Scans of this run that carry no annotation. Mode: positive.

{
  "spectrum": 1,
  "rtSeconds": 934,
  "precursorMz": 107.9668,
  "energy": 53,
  "data": [[62.9996,1000],[71.7947,633],[62.5626,594],[58.8801,518]]
}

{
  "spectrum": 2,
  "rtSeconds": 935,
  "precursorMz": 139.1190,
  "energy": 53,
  "data": [[92.1103,1000],[92.0040,821],[121.0406,622],[74.0864,471],[70.0043,399]]
}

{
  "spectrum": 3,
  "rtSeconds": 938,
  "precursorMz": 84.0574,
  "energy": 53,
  "data": [[65.9611,1000]]
}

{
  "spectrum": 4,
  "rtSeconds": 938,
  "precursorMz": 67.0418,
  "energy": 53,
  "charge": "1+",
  "data": [[63.7782,1000],[52.9823,814],[53.8259,785]]
}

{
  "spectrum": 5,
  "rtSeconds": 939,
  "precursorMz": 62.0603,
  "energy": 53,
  "data": [[62.0603,1000],[55.1660,267]]
}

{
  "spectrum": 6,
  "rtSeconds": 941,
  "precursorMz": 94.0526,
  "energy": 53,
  "data": [[52.0186,1000],[51.7315,571]]
}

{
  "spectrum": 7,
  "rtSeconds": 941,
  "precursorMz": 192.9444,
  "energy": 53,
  "data": [[129.0207,1000],[106.0044,391],[101.0253,340],[147.0318,339],[105.0038,309],[86.9925,296],[65.9405,290],[74.0594,276],[119.0357,263],[64.0691,240]]
}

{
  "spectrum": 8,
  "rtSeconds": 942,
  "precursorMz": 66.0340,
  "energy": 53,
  "data": [[66.0341,1000],[55.4345,37],[63.0387,29]]
}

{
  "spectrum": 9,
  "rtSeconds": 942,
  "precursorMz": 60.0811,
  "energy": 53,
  "data": [[60.0811,1000],[60.0447,65],[60.0560,32]]
}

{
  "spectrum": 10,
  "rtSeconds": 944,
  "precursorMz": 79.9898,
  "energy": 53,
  "data": [[77.2597,1000],[63.5067,878],[53.3388,871],[56.2858,741]]
}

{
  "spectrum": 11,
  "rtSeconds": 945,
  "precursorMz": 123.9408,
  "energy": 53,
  "data": [[77.0913,1000],[84.0320,438]]
}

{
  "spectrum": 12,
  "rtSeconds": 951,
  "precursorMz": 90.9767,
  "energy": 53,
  "data": [[73.0842,1000],[71.0685,113]]
}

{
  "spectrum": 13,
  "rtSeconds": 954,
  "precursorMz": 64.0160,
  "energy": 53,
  "data": [[64.0185,1000],[54.9435,854],[56.7804,828]]
}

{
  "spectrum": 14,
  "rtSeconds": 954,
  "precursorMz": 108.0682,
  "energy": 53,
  "data": [[63.0000,1000],[57.8743,448],[94.3805,438],[74.1632,428],[102.3551,410],[55.6874,354],[56.1626,354]]
}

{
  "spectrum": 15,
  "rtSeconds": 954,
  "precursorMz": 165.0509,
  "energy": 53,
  "data": [[77.0912,1000],[108.0557,638],[118.0797,591],[124.0506,590],[121.1076,368],[69.0449,351],[161.1459,342],[81.0449,335]]
}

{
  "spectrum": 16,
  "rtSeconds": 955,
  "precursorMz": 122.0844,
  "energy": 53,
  "data": [[105.0702,1000],[75.0757,855],[79.0545,171],[83.0125,115]]
}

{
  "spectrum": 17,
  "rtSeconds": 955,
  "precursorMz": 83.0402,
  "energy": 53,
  "data": [[63.6272,1000],[70.2290,870],[59.8415,764]]
}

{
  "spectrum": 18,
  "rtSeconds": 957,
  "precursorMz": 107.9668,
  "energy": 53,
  "data": [[62.9998,1000],[100.9217,593],[92.0014,551],[59.9088,440]]
}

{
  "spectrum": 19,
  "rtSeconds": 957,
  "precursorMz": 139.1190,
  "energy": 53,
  "data": [[92.1104,1000],[74.0866,202],[121.0403,75],[92.0033,60],[53.0475,46]]
}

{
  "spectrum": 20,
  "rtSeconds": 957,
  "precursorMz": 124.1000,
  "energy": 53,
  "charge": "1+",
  "data": [[77.0913,1000],[59.0680,222],[81.0528,34],[79.0759,31],[56.0737,24]]
}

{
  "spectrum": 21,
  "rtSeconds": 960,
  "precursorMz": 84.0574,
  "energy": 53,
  "data": [[56.0499,1000],[69.0182,600],[69.0064,516]]
}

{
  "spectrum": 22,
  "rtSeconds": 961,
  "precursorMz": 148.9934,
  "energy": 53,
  "data": [[92.0036,1000],[107.9668,557],[86.6924,375],[90.6694,318],[50.2469,306],[119.3644,286]]
}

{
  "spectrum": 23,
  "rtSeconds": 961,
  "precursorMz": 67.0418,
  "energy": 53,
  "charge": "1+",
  "data": [[67.0292,1000],[66.0341,641],[67.0374,181]]
}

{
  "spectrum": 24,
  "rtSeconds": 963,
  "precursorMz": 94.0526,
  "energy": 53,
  "data": [[52.0185,1000],[56.0503,549],[81.8720,542]]
}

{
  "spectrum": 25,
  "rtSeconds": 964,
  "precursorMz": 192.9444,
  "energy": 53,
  "data": [[129.0208,1000],[106.0044,800],[128.0190,611],[172.1628,562]]
}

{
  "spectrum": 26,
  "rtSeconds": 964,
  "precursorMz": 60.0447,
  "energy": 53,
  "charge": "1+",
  "data": [[60.0811,1000],[60.0448,70],[60.0559,36]]
}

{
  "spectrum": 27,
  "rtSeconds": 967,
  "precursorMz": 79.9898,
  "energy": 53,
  "data": [[66.2587,1000],[54.4275,986],[67.6299,839],[59.8084,829]]
}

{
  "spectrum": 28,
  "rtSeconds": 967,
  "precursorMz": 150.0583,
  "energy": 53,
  "data": [[61.0109,1000],[56.0499,979],[104.0530,458],[136.0898,293],[113.8591,282]]
}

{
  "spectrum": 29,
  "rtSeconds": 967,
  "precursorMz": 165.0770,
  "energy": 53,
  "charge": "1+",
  "data": [[165.0774,1000],[77.0913,133],[69.0448,84],[108.0557,63],[89.0681,52],[54.0341,43]]
}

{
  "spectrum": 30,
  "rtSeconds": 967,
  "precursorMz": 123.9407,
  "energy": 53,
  "data": [[77.0913,1000],[59.0680,413],[94.8999,243]]
}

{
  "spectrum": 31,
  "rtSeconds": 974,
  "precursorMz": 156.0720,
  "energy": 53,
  "data": [[60.0569,1000],[63.0176,971],[109.0638,551],[115.0695,534],[110.0715,451],[92.0022,388],[138.0486,245],[99.8840,213],[144.0839,206],[129.1214,203],[147.1031,189],[50.0732,162]]
}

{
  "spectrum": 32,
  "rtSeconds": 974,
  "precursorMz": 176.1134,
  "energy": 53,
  "data": [[129.1050,1000],[101.0694,235],[89.0388,196],[57.9292,142]]
}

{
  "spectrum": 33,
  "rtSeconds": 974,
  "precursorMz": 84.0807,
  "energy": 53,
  "data": [[84.0810,1000],[56.0497,389]]
}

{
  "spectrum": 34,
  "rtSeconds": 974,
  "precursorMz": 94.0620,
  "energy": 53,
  "data": [[52.0187,1000],[94.0649,681],[57.3958,535],[89.3032,527],[92.5199,506]]
}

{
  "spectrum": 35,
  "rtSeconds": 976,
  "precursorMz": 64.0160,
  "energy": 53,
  "data": [[64.0185,1000],[51.1993,371],[50.0671,365],[52.3779,361]]
}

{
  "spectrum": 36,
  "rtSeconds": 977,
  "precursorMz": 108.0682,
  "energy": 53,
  "data": [[92.0016,1000],[72.0806,574],[92.0075,540],[87.0140,509]]
}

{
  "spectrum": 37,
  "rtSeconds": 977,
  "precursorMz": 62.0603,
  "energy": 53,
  "data": [[62.0603,1000],[56.3621,225]]
}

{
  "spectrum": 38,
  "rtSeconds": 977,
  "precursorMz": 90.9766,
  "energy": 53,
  "data": [[73.0841,1000],[71.0688,156],[85.6869,75]]
}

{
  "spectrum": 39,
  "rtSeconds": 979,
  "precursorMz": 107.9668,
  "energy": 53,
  "data": [[63.0000,1000],[77.7965,526]]
}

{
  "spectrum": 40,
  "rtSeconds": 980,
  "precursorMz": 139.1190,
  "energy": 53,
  "data": [[92.1103,1000],[119.3933,334],[115.0435,304],[61.8021,284],[54.5228,251]]
}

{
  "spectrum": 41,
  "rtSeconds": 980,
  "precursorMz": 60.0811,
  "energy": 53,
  "data": [[60.0811,1000],[54.8999,7]]
}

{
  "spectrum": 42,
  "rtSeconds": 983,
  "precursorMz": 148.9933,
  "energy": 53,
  "data": [[107.9670,1000],[133.5252,848],[76.3306,835],[75.7658,701],[52.4096,667]]
}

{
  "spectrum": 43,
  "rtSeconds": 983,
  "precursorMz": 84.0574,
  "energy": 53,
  "data": [[56.0497,1000],[73.5575,438]]
}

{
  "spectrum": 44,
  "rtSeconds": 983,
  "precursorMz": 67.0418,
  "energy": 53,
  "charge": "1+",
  "data": [[56.4426,1000],[61.1514,833]]
}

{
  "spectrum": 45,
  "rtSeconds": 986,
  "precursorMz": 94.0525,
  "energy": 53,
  "data": [[59.3867,1000],[92.0015,995],[73.9787,770],[86.2610,717],[58.4249,700],[84.5179,676],[69.6185,641],[53.7529,574]]
}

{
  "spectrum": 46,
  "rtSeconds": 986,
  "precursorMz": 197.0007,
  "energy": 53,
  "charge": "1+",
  "data": [[92.0026,1000],[150.9686,760],[90.9950,709],[72.9372,680],[157.0032,647],[67.0305,616],[167.7973,613],[66.0792,532]]
}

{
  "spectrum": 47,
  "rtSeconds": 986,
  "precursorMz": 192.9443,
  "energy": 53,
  "data": [[129.0204,1000],[99.9741,624],[55.8715,513],[66.1750,513],[74.8564,478],[53.3818,475]]
}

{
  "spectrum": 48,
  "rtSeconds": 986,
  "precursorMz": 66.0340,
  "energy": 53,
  "data": [[66.0340,1000],[61.7153,30],[55.5202,29]]
}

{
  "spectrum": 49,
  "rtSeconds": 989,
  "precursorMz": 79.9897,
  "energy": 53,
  "data": [[76.6844,1000],[67.6832,895],[53.1112,867],[62.0726,788]]
}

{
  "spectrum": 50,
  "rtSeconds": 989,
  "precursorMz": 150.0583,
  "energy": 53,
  "data": [[61.0108,1000],[56.0498,850],[104.0530,679],[109.0121,382],[83.9545,332],[131.8559,319],[112.8994,311]]
}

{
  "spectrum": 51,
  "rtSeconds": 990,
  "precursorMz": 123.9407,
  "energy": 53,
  "data": [[77.0913,1000],[58.0091,395]]
}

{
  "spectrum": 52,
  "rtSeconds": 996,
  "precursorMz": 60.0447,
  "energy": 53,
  "data": [[60.0811,1000],[60.0448,62],[60.0560,34]]
}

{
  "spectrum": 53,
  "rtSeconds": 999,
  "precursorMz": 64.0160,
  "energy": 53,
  "data": [[64.0184,1000],[50.6612,343]]
}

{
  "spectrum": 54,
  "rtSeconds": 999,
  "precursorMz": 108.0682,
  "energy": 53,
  "data": [[92.0034,1000],[70.8830,763],[56.0741,724]]
}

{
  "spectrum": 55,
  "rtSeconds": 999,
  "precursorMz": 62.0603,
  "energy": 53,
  "data": [[62.0603,1000],[62.1105,120]]
}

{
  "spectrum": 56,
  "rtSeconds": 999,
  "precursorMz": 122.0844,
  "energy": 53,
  "data": [[75.0757,1000],[122.0846,215],[105.0699,108]]
}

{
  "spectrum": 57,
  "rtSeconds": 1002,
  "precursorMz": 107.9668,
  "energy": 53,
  "data": [[62.9999,1000],[67.6792,563],[89.1608,436],[50.1200,360]]
}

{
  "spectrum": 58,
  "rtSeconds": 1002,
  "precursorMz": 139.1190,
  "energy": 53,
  "data": [[92.1103,1000],[121.0396,150],[92.0023,95],[58.0520,69]]
}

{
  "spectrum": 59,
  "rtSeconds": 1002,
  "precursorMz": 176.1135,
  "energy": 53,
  "data": [[129.1049,1000],[111.0810,459],[101.0695,116],[100.0930,93],[83.0321,67],[102.8956,65],[72.0834,59]]
}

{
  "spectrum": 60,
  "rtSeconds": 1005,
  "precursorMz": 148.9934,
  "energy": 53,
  "data": [[107.9671,1000],[102.5662,916],[108.6544,834],[111.7014,816],[69.8642,775]]
}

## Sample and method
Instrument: Thermo Q Exactive Orbitrap
Run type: blank
Dataset: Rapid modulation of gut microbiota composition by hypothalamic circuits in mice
